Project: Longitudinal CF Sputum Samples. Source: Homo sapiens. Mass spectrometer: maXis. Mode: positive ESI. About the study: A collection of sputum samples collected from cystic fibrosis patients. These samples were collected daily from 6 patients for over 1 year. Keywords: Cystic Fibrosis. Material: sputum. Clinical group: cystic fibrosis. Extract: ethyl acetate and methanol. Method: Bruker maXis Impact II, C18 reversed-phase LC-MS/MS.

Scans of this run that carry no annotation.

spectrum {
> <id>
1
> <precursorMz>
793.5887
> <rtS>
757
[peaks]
(146.9809, 84) (184.0744, 1000) (185.0727, 178)
(224.2327, 115) (605.5494, 81) (732.4975, 75)
(733.5220, 118) (737.5440, 107) (790.5330, 86)
(791.5610, 108)
}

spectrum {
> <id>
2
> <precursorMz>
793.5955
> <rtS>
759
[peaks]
(86.0908, 58) (167.9817, 114) (184.0749, 1000)
(185.0805, 103) (653.5494, 94) (733.5075, 125)
(737.5467, 103) (790.5250, 116) (790.5700, 96)
(791.5532, 72)
}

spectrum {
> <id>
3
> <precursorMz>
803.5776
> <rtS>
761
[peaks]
(146.9804, 337) (163.1640, 66) (164.0090, 192)
(182.0166, 66) (184.0729, 1000) (623.4970, 216)
(624.4942, 101) (747.4929, 180) (759.5269, 152)
(801.5465, 107)
}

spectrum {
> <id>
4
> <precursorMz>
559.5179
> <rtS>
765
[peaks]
(95.0837, 48) (150.0630, 62) (159.0736, 48)
(193.0867, 64) (244.9883, 97) (347.2999, 69)
(449.3523, 45) (503.4020, 43) (559.5192, 1000)
}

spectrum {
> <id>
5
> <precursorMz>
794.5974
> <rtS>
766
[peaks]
(96.0866, 72) (135.1146, 62) (184.0726, 1000)
(185.0740, 76) (282.1253, 68) (734.5331, 66)
(735.5345, 135) (737.5404, 77) (790.5314, 64)
(792.5875, 188)
}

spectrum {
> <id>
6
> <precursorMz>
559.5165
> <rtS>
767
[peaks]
(123.0399, 67) (137.0572, 74) (165.0880, 102)
(174.0769, 68) (180.0729, 68) (249.1495, 76)
(281.0404, 75) (281.1034, 69) (503.4204, 90)
(559.5220, 1000)
}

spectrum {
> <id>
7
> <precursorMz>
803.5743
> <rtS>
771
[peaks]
(146.9805, 364) (184.0723, 1000) (307.2965, 130)
(623.4952, 392) (624.5183, 127) (661.5598, 150)
(747.4867, 260) (757.5175, 146) (759.5292, 123)
(801.5762, 177)
}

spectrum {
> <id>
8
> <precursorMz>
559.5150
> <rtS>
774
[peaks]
(121.1091, 117) (150.1000, 74) (165.0849, 95)
(203.1055, 87) (243.1418, 71) (261.1769, 80)
(313.0967, 86) (315.1445, 78) (557.4957, 281)
(559.5167, 1000)
}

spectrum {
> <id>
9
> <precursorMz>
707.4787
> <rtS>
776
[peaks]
(123.1146, 67) (164.0134, 52) (184.0713, 1000)
(185.0779, 108) (282.2552, 78) (639.4906, 286)
(640.4921, 140) (663.4451, 61) (705.5862, 61)
(707.4704, 109)
}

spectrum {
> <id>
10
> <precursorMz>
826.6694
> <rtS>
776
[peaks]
(146.9782, 115) (184.0724, 1000) (185.0748, 121)
(269.2288, 83) (369.0378, 89) (645.4756, 99)
(756.5483, 108) (765.5761, 150) (766.5695, 98)
(826.6783, 140)
}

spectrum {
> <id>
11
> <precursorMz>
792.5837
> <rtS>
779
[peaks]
(93.0733, 41) (127.1478, 40) (146.9791, 66)
(184.0736, 1000) (185.0753, 108) (589.5443, 45)
(730.4728, 50) (733.5135, 66) (790.5262, 77)
(792.5923, 149)
}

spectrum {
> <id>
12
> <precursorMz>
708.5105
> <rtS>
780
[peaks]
(184.0730, 764) (495.2629, 644) (551.3270, 614)
(552.3331, 345) (607.3895, 1000) (608.3967, 222)
(609.3916, 125) (663.4514, 934) (664.4545, 374)
(665.4632, 131)
}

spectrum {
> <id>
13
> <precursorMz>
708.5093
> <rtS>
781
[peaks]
(184.0719, 124) (495.2630, 450) (496.2721, 128)
(551.3269, 750) (552.3298, 310) (607.3909, 1000)
(608.3931, 296) (663.4514, 681) (664.4524, 280)
(665.4647, 95)
}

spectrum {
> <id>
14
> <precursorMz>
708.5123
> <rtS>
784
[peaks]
(495.2654, 459) (496.2693, 146) (551.3270, 796)
(552.3300, 360) (607.3917, 1000) (608.3957, 345)
(609.3987, 99) (663.4526, 864) (664.4580, 238)
(665.4619, 80)
}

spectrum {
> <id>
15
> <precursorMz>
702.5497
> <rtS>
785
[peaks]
(102.0917, 77) (184.0725, 1000) (186.0772, 73)
(255.1124, 89) (339.2913, 366) (340.2910, 98)
(563.5487, 121) (663.4511, 136) (685.4335, 470)
(686.4445, 234)
}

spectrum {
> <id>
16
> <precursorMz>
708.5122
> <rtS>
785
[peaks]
(184.0733, 152) (495.2660, 464) (496.2706, 143)
(551.3296, 1000) (552.3310, 292) (607.3920, 979)
(608.3941, 332) (663.4544, 819) (664.4584, 396)
(665.4596, 103)
}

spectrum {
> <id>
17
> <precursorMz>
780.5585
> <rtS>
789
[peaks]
(146.9814, 274) (184.0721, 1000) (361.2739, 164)
(387.2874, 173) (389.3005, 148) (597.4853, 92)
(599.5001, 126) (721.4796, 113) (723.4929, 141)
(780.5500, 179)
}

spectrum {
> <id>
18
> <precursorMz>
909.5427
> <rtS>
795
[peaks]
(184.0723, 311) (283.0196, 1000) (286.9942, 104)
(627.5234, 111) (628.5340, 115) (629.5433, 134)
(649.5186, 190) (651.5323, 99) (906.7172, 96)
(909.5455, 420)
}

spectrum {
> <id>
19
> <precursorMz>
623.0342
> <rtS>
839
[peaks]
(125.9950, 694) (174.9853, 538) (317.9763, 516)
(376.8332, 549) (477.9943, 500) (478.9538, 500)
(484.7057, 495) (540.0239, 479) (606.9683, 484)
(623.0378, 1000)
}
